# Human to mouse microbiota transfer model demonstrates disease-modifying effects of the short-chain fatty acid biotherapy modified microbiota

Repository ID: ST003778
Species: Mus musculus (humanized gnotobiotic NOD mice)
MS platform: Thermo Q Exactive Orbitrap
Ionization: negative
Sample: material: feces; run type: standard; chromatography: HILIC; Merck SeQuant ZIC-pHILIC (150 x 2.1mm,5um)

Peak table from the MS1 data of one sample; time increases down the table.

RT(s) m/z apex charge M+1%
1704 155.083 3.5e4 - -
1704 87.855 3.0e4 - -
1705 382.206 5.3e4 - -
1705 243.196 4.8e4 - -
1706 716.472 5.9e4 - -
1706 757.422 5.7e4 - -
1706 743.503 4.3e4 - -
1706 514.450 4.3e4 - -
1706 213.161 3.8e4 - -
1706 119.050 3.7e4 - -
1706 286.079 3.6e4 - -
1707 297.153 5.2e4 - -
1707 286.177 5.9e4 - -
1707 274.182 4.0e4 - -
1707 186.958 3.5e4 - -
1708 93.034 1.6e5 - -
1708 763.473 5.5e4 - -
1708 249.149 5.1e4 - -
1708 178.815 3.9e4 - -
1708 117.055 3.7e4 - -
1708 823.480 3.7e4 - -
1708 158.912 3.5e4 - -
1708 129.030 3.4e4 - -
1708 154.098 3.3e4 - -
1709 123.989 7.4e4 - -
1709 283.252 5.6e4 - -
1709 242.221 4.4e4 - -
1709 391.296 3.7e4 - -
1709 101.024 3.5e4 - -
1710 301.035 1.2e5 - -
1710 738.511 7.4e4 - -
1710 846.459 5.9e4 - -
1710 178.998 4.8e4 - -
1710 255.197 4.5e4 - -
1711 966.663 4.1e4 - -
1711 620.291 3.4e4 - -
1712 788.542 6.4e4 - -
1713 185.154 4.0e4 - -
1713 111.020 3.7e4 - -
1714 135.045 5.1e4 - -
1714 163.113 5.0e4 - -
1714 148.040 4.2e4 - -
1714 784.460 3.9e4 - -
1714 283.247 3.7e4 - -
1714 177.078 3.4e4 - -
1714 134.047 3.2e4 - -
1715 226.181 3.4e4 - -
1715 141.092 3.0e4 - -
1716 100.989 3.6e4 - -
1716 115.051 3.3e4 - -
1717 110.036 6.3e4 - -
1717 105.046 6.2e4 - -
1717 118.041 4.6e4 - -
1717 186.078 4.5e4 - -
1717 175.062 4.0e4 - -
1717 225.149 3.0e4 - -
1719 167.953 4.5e4 - -
1731 169.929 1.1e5 - -
1731 251.031 3.9e4 - -
1742 186.958 4.3e4 - -
1746 252.930 6.3e4 - -
1746 267.900 3.1e4 - -
1747 292.922 5.2e4 - -
1747 356.996 4.2e4 - -
1750 358.894 5.3e4 - -
1753 398.887 3.4e4 - -
1754 132.057 1.5e5 - -
1754 145.052 1.4e5 - -
1754 136.052 1.3e5 - -
1754 91.030 1.3e5 - -
1754 92.025 1.1e5 - -
1754 120.057 1.1e5 - -
1754 111.056 9.3e4 - -
1754 150.067 9.1e4 - -
1754 163.062 8.6e4 - -
1754 110.036 8.0e4 - -
1754 133.052 7.8e4 - -
1754 138.067 7.7e4 - -
1754 130.041 7.3e4 - -
1754 148.052 6.8e4 - -
1754 134.036 6.4e4 - -
1754 105.046 5.9e4 - -
1754 122.036 5.8e4 - -
1754 121.052 5.6e4 - -
1754 95.025 5.1e4 - -
1754 147.067 4.8e4 - -
1754 175.062 4.3e4 - -
1754 173.083 4.2e4 - -
1754 107.025 4.0e4 - -
1754 108.020 3.8e4 - -
1754 177.078 3.6e4 - -
1754 138.031 3.3e4 - -
1758 98.949 7.6e4 - -
1759 273.076 3.5e4 - -
1760 100.946 3.3e4 - -
1783 91.030 1.4e5 - -
1783 110.036 9.6e4 - -
1783 131.036 9.4e4 - -
1783 150.067 9.0e4 - -
1783 134.036 8.5e4 - -
1783 130.041 6.9e4 - -
1783 147.067 6.3e4 - -
1783 186.078 5.8e4 - -
1783 108.020 4.8e4 - -
1783 189.078 4.2e4 - -
1783 190.073 3.5e4 - -
1783 104.025 3.4e4 - -
1783 172.063 3.0e4 - -
1794 92.025 1.5e5 - -
1794 148.052 1.3e5 - -
1794 130.041 1.3e5 - -
1794 120.057 1.3e5 - -
1794 121.052 1.2e5 - -
1794 150.067 1.2e5 - -
1794 111.056 1.1e5 - -
1794 110.036 1.1e5 - -
1794 123.056 1.1e5 - -
1794 133.052 1.1e5 - -
1794 124.051 1.0e5 - -
1794 134.036 9.5e4 - -
1794 122.036 9.1e4 - -
1794 159.067 8.9e4 - -
1794 186.078 8.8e4 - -
1794 97.041 8.8e4 - -
1794 138.067 8.2e4 - -
1794 95.025 7.8e4 - -
1794 105.046 7.6e4 - -
1794 177.078 7.5e4 - -
1794 118.041 7.3e4 - -
1794 175.062 6.8e4 - -
1794 107.025 6.1e4 - -
1794 108.020 6.0e4 - -
1794 149.047 5.8e4 - -
1794 121.041 5.8e4 - -
1794 162.067 5.5e4 - -
1794 173.083 5.2e4 - -
1794 134.072 5.1e4 - -
1794 189.078 5.0e4 - -
1794 108.057 3.8e4 - -
1794 198.078 3.7e4 - -
1794 144.057 3.6e4 - -
1794 161.047 3.4e4 - -
1794 184.062 3.4e4 - -
1794 146.072 3.1e4 - -
1809 119.947 3.7e4 - -
1835 92.025 1.5e5 - -
1835 148.052 1.5e5 - -
1835 121.052 1.3e5 - -
1835 120.057 1.3e5 - -
1835 111.056 1.2e5 - -
1835 150.067 1.1e5 - -
1835 122.036 1.1e5 - -
1835 159.067 1.0e5 - -
1835 130.041 9.6e4 - -
1835 133.052 9.4e4 - -
1835 105.046 9.1e4 - -
1835 110.036 8.7e4 - -
1835 147.067 8.2e4 - -
1835 138.067 8.1e4 - -
1835 134.036 8.0e4 - -
1835 186.078 7.8e4 - -
1835 177.078 7.4e4 - -
1835 118.041 7.2e4 - -
1835 173.083 7.0e4 - -
1835 131.036 6.8e4 - -
1835 134.072 6.6e4 - -
1835 162.067 6.2e4 - -
1835 95.025 6.0e4 - -
1835 107.025 5.5e4 - -
1835 121.041 5.1e4 - -
1835 149.047 5.0e4 - -
1835 172.063 4.9e4 - -
1835 161.046 4.9e4 - -
1835 198.078 4.6e4 - -
1835 187.062 4.1e4 - -
1835 116.025 3.8e4 - -
1835 146.072 3.5e4 - -
1835 184.062 3.3e4 - -
1863 110.036 5.3e4 - -
1867 90.971 1.2e5 - -
1878 133.052 4.4e4 - -
1878 121.052 4.1e4 - -
1878 186.078 3.4e4 - -
1879 145.052 6.3e4 - -
1888 130.041 5.1e4 - -
1897 107.036 1.2e5 - -
1897 163.062 5.9e4 - -
1898 132.057 1.1e5 - -
